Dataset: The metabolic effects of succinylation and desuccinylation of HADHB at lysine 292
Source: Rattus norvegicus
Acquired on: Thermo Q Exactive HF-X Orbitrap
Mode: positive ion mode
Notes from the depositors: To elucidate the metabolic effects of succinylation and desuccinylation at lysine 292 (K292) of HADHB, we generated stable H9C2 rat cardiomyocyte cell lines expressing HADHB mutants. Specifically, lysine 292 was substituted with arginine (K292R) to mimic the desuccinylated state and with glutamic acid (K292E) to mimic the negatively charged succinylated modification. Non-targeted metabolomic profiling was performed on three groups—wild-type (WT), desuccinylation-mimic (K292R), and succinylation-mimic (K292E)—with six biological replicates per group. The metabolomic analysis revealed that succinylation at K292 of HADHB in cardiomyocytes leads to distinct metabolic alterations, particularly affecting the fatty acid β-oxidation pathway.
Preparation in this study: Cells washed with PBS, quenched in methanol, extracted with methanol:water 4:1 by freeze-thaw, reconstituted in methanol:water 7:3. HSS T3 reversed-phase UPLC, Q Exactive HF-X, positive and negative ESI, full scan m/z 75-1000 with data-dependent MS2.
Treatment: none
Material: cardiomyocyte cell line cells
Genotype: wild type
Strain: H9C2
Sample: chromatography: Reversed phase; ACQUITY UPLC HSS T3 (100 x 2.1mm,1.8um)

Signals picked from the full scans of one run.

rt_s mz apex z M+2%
45 378.7305 4.0e6 - -
45 778.4500 3.9e6 - -
45 276.7880 3.8e6 - -
45 181.9296 3.5e6 - -
45 502.6335 3.4e6 - -
45 202.8566 3.3e6 - -
45 288.7684 2.9e6 - -
45 404.6859 2.7e6 - -
45 414.9603 2.7e6 - -
45 389.8804 2.7e6 - -
45 452.6601 2.6e6 - -
45 286.7718 2.4e6 - -
45 100.9174 2.2e6 - -
45 287.9001 2.1e6 - -
45 156.9638 2.1e6 - -
45 343.8618 2.0e6 - -
45 403.8178 1.9e6 - -
45 456.9448 1.0e7 - -
45 458.9439 9.7e6 - -
45 377.0054 8.9e6 - -
45 574.8590 8.0e6 - -
45 379.0029 6.0e6 - -
45 514.9036 5.9e6 - -
45 576.8549 5.8e6 - -
45 632.8201 5.4e6 - -
45 634.8147 4.9e6 - -
45 376.9280 4.8e6 - -
45 158.1654 4.8e6 - -
45 572.8609 4.6e6 - -
45 470.7151 4.4e6 - -
45 279.9467 4.3e6 - -
45 460.9393 3.7e6 - -
45 528.6706 3.5e6 - -
45 285.9031 3.4e6 - -
45 494.8430 3.3e6 - -
45 690.7773 3.2e6 - -
45 434.9639 3.1e6 - -
45 447.8394 3.1e6 - -
45 416.9573 3.0e6 - -
45 357.0032 3.0e6 - -
45 281.9436 2.8e6 - -
45 472.9193 2.7e6 - -
45 436.9622 2.6e6 - -
45 170.0420 1.9e6 - -
45 397.8606 1.9e6 - -
46 271.9654 1.0e7 - -
46 204.0559 8.9e6 - -
46 516.9027 8.0e6 - -
46 318.9705 6.2e6 - -
46 329.9228 5.1e6 - -
46 221.9879 5.1e6 - -
46 518.8945 4.3e6 - -
46 337.9051 4.2e6 - -
46 339.9023 4.2e6 - -
46 320.9661 4.1e6 - -
46 205.0682 3.8e6 - -
46 387.8828 3.5e6 - -
46 249.9833 3.4e6 - -
46 198.0853 3.2e6 - -
46 378.9236 3.1e6 - -
46 212.0171 3.1e6 - -
46 273.9626 3.1e6 - -
46 445.8418 2.9e6 - -
46 356.7969 2.7e6 - -
46 345.8589 2.6e6 - -
46 692.7696 2.5e6 - -
46 331.9203 2.5e6 - -
46 324.0965 2.5e6 - -
46 248.9988 2.5e6 - -
46 449.8338 2.1e6 - -
46 249.9360 2.0e6 - -
46 518.9453 1.9e6 - -
46 301.0410 1.8e6 - -
46 180.0036 1.7e6 - -
46 191.9774 1.6e6 - -
46 229.9411 1.3e6 - -
47 170.0326 9.9e6 - -
47 244.0794 7.5e6 - -
47 335.9076 2.7e6 - -
47 658.8447 2.5e6 - -
47 468.7170 2.1e6 - -
47 115.0371 1.9e6 - -
47 343.9554 1.9e6 - -
48 289.9305 9.5e6 - -
48 313.9753 9.3e6 1 -
48 136.0619 7.5e6 - -
48 194.0222 5.8e6 - -
48 233.9686 5.7e6 - -
48 220.0095 5.7e6 - -
48 291.9287 5.5e6 - -
48 122.0715 5.4e6 - -
48 352.0554 5.1e6 - -
48 374.0377 5.1e6 - -
48 347.8903 5.0e6 - -
48 217.0685 4.5e6 - -
48 371.9348 4.3e6 - -
48 134.0812 3.9e6 - -
48 189.9879 3.8e6 - -
48 277.9658 3.2e6 - -
48 298.8358 3.0e6 - -
48 218.1386 3.0e6 - -
48 349.9409 2.7e6 - -
48 337.9229 2.4e6 - -
48 206.0401 2.1e6 - -
48 401.9144 2.0e6 - -
48 207.9722 1.7e6 - -
48 293.9787 1.7e6 - -
48 86.0969 8.5e6 - -
48 296.8389 7.7e6 - -
48 197.0405 6.0e6 - -
48 182.0812 5.2e6 - -
48 338.0197 4.8e6 - -
48 330.0734 4.5e6 - -
48 364.8667 4.2e6 - -
48 234.0239 4.1e6 - -
48 302.0116 2.7e6 - -
48 258.0685 2.6e6 - -
48 291.9824 2.6e6 - -
48 83.0223 2.2e6 - -
49 442.8756 1.1e7 - -
49 123.9719 6.5e6 - -
49 178.9247 6.2e6 - -
49 318.8871 4.9e6 - -
49 376.8456 4.5e6 - -
49 183.1102 4.5e6 - -
49 194.9585 4.4e6 - -
49 368.8354 4.3e6 - -
49 320.8839 4.1e6 - -
49 139.1461 4.1e6 - -
49 306.9063 3.3e6 - -
49 416.9264 3.1e6 - -
49 214.0247 2.7e6 - -
49 616.7517 2.5e6 - -
49 306.8890 2.5e6 - -
49 316.0280 2.3e6 - -
49 326.8511 2.3e6 - -
49 232.9799 2.2e6 - -
49 342.9300 2.2e6 - -
49 358.9657 2.1e6 - -
49 266.8942 1.6e6 - -
50 282.8631 1.1e7 - -
50 351.0029 1.0e7 - -
50 332.9242 1.0e7 - -
50 478.7885 8.8e6 - -
50 444.8753 8.5e6 - -
50 408.9598 8.3e6 - -
50 386.9168 8.2e6 - -
50 310.8750 7.8e6 - -
50 304.8903 7.5e6 - -
50 308.8781 7.5e6 - -
50 356.9670 7.1e6 - -
50 276.9612 7.0e6 - -
50 466.9192 6.9e6 - -
50 284.9722 6.6e6 - -
50 252.9169 6.5e6 - -
50 334.9202 6.2e6 - -
50 262.9243 6.0e6 - -
50 390.8830 5.2e6 - -
50 618.7474 4.6e6 - -
50 450.8382 4.6e6 - -
50 414.9274 4.5e6 - -
50 433.0039 4.5e6 - -
50 490.9614 4.3e6 - -
50 392.8792 4.2e6 - -
50 438.9696 4.0e6 - -
50 524.8786 4.0e6 - -
50 472.8846 3.9e6 - -
50 173.0787 3.8e6 - -
50 176.0301 3.7e6 - -
50 378.8447 3.7e6 - -
50 496.9299 3.6e6 - -
50 326.8749 3.6e6 - -
50 434.8032 3.5e6 - -
50 290.9374 3.4e6 - -
50 448.8403 3.4e6 - -
50 217.1045 3.4e6 - -
50 381.0110 3.3e6 - -
50 584.8345 3.2e6 - -
50 329.0199 3.1e6 - -
50 558.7930 3.1e6 - -
50 504.8234 3.1e6 - -
50 426.7931 3.1e6 - -
50 582.8336 3.0e6 - -
50 494.7607 3.0e6 - -
50 446.8693 2.9e6 - -
50 620.7422 2.7e6 - -
50 180.9222 2.6e6 - -
50 246.8684 2.5e6 - -
50 484.7498 2.4e6 - -
50 312.8732 2.4e6 - -
50 208.9359 2.3e6 - -
50 506.8000 2.3e6 - -
50 365.0740 2.2e6 - -
50 334.9020 2.0e6 - -
50 254.9619 1.9e6 - -
50 326.0562 1.8e6 - -
50 518.8057 1.8e6 - -
50 276.9442 1.5e6 - -
51 238.8812 1.1e7 - -
51 246.9330 1.1e7 - -
51 224.9031 1.0e7 - -
51 250.9199 9.6e6 - -
51 502.8305 6.7e6 - -
51 422.8247 6.3e6 - -
51 560.7874 6.1e6 - -
51 500.8354 6.0e6 - -
51 328.9366 4.2e6 - -
51 562.7862 3.7e6 - -
51 436.8039 3.7e6 - -
51 366.8368 3.6e6 - -
51 424.7961 2.5e6 - -
51 370.8322 2.5e6 - -
51 642.7873 2.5e6 - -
51 458.8480 2.5e6 - -
51 554.8866 2.4e6 - -
51 240.8774 2.1e6 - -
51 428.7886 2.1e6 - -
51 566.7478 2.1e6 - -
51 400.8893 1.9e6 - -
51 340.8225 9.2e6 - -
51 294.8416 7.5e6 - -
51 476.7892 7.2e6 - -
51 480.7808 5.8e6 - -
51 79.9905 3.4e6 - -
51 400.7782 2.5e6 - -
51 678.6983 2.5e6 - -
51 492.7627 2.4e6 - -
51 552.7181 2.4e6 - -
51 676.7003 2.3e6 - -
51 438.7987 2.2e6 - -
51 474.6921 1.8e6 - -
51 482.7503 1.8e6 - -
52 398.7813 7.0e6 - -
52 536.7473 6.4e6 - -
52 534.7488 4.5e6 - -
52 414.7545 2.9e6 - -
52 654.6535 2.8e6 - -
52 652.6615 2.7e6 - -
52 736.6593 2.5e6 - -
52 472.7137 2.4e6 - -
52 648.5731 2.2e6 - -
52 590.6143 2.1e6 - -
52 646.5829 2.0e6 - -
52 612.6696 1.9e6 - -
52 712.6135 1.8e6 - -
52 317.1145 1.7e6 - -
52 576.7640 1.7e6 - -
52 486.7489 1.7e6 - -
52 670.6282 1.6e6 - -
52 182.9016 1.5e6 - -
53 458.7152 6.5e6 - -
53 490.6511 6.4e6 - -
53 538.7451 5.6e6 - -
53 412.7608 4.7e6 - -
53 410.7578 3.2e6 - -
53 608.5638 2.6e6 - -
53 586.6284 2.3e6 - -
53 460.7142 2.1e6 - -
53 197.0783 1.8e6 - -
53 228.1290 1.7e6 - -
53 262.8600 1.7e6 - -
53 235.9206 1.5e6 - -
53 293.8791 1.2e6 - -
54 454.7410 8.4e6 - -
54 574.6364 4.9e6 - -
54 548.6127 4.5e6 - -
54 488.6560 4.4e6 - -
54 596.7009 4.4e6 - -
54 690.5538 3.5e6 - -
54 506.6244 2.5e6 - -
54 606.5701 2.4e6 - -
54 656.6445 2.3e6 - -
54 748.5197 2.1e6 - -
54 392.7059 2.0e6 - -
54 343.8618 1.8e6 - -
54 287.9930 1.2e6 - -
54 456.7395 5.4e6 - -
54 354.7995 5.1e6 - -
54 630.6047 4.4e6 - -
54 352.8012 4.1e6 - -
54 746.5232 2.2e6 - -
54 450.6657 1.9e6 - -
54 389.8789 1.8e6 - -
54 342.8201 1.8e6 - -
54 486.6566 1.7e6 - -
54 287.9008 1.6e6 - -
54 378.7770 1.6e6 - -
54 445.8418 1.5e6 - -
54 400.8075 1.5e6 - -
54 634.8147 1.3e6 - -
54 240.8597 1.3e6 - -
55 281.9440 1.5e6 - -
55 734.6672 1.5e6 - -
56 106.0460 2.8e6 - -
56 249.9364 1.2e6 - -
57 466.9199 8.2e6 - -
57 328.9533 5.2e6 - -
57 201.0886 3.2e6 - -
57 468.1021 2.1e6 - -
57 185.0419 2.0e6 - -
57 490.9619 1.1e7 - -
57 280.0928 6.1e6 - -
57 150.0141 5.3e6 - -
57 468.9167 4.9e6 - -
57 180.1474 4.3e6 - -
57 410.9614 4.0e6 - -
57 480.9909 3.7e6 - -
57 180.0036 3.1e6 - -
57 302.0111 2.2e6 - -
57 707.2628 2.2e6 - -
57 213.1100 2.1e6 - -
57 342.0312 2.1e6 - -
57 237.1461 1.7e6 - -
58 191.0407 1.0e7 - -
58 614.3010 9.6e6 - -
58 94.0457 8.8e6 - -
58 600.2852 7.5e6 - -
58 160.1811 6.6e6 - -
58 98.0969 6.6e6 - -
58 188.1756 6.1e6 - -
58 90.5266 5.8e6 - -
58 205.0682 5.5e6 - -
58 155.9741 5.1e6 - -
58 320.2185 4.9e6 - -
58 251.1604 4.5e6 - -
58 381.0465 4.3e6 - -
58 169.0961 4.2e6 - -
58 377.2757 3.5e6 - -
58 86.0603 3.2e6 - -
58 360.1705 3.2e6 - -
58 133.0974 2.9e6 - -
58 195.0992 2.6e6 - -
59 145.6075 1.1e7 - -
59 399.1460 1.0e7 - -
59 85.0892 9.6e6 - -
59 76.0400 9.4e6 - -
59 115.1232 9.3e6 - -
59 172.1806 9.3e6 - -
59 133.0743 9.1e6 - -
59 127.1231 8.5e6 - -
59 543.1491 8.4e6 - -
59 106.0505 8.3e6 - -
59 93.6023 8.1e6 - -
59 521.1675 7.3e6 - -
59 147.1623 7.1e6 - -
59 383.1150 6.7e6 - -
59 198.0856 6.6e6 - -
59 176.0916 6.6e6 - -
59 176.1026 6.5e6 - -
59 162.1125 5.1e6 - -
59 142.0477 4.8e6 - -
59 291.6395 4.8e6 - -
59 460.9871 4.2e6 - -
59 285.0678 3.1e6 - -
59 313.2349 3.0e6 - -
59 115.0868 1.5e6 - -
59 170.0421 6.7e6 - -
59 134.0270 6.6e6 - -
59 323.0111 5.0e6 - -
59 134.0444 4.3e6 - -
59 522.9854 2.5e6 - -
60 75.0447 7.4e6 - -
60 333.9640 2.5e6 - -
60 311.9822 2.5e6 - -
60 144.0657 2.0e6 - -
61 258.8646 6.5e6 - -
61 167.0927 6.4e6 - -
61 320.8655 4.8e6 - -
61 131.0107 3.7e6 - -
61 342.8477 3.5e6 - -
61 340.8021 2.9e6 - -
61 128.0709 2.6e6 - -
61 200.8590 2.2e6 - -
61 374.7342 2.0e6 - -
61 274.8386 2.0e6 - -
61 396.7642 1.9e6 - -
61 270.7973 1.8e6 - -
61 110.0602 1.7e6 - -
61 430.6964 1.6e6 - -
61 100.9887 1.6e6 - -
61 400.8060 1.5e6 - -
61 142.9006 1.4e6 - -
61 322.8625 1.4e6 - -
61 160.1335 1.3e6 - -
61 378.8245 1.2e6 - -
61 296.8214 1.2e6 - -
61 214.8357 1.2e6 - -
61 202.9033 1.1e6 - -
61 342.7998 1.1e6 - -
61 374.7829 9.6e5 - -
62 75.0640 7.2e6 - -
62 256.8200 6.9e6 - -
62 329.0043 4.8e6 - -
62 314.7799 3.0e6 - -
62 280.1629 2.7e6 - -
62 284.8890 2.7e6 - -
62 318.8210 2.5e6 - -
62 200.9066 2.4e6 - -
62 519.1372 2.3e6 - -
62 338.8054 2.2e6 - -
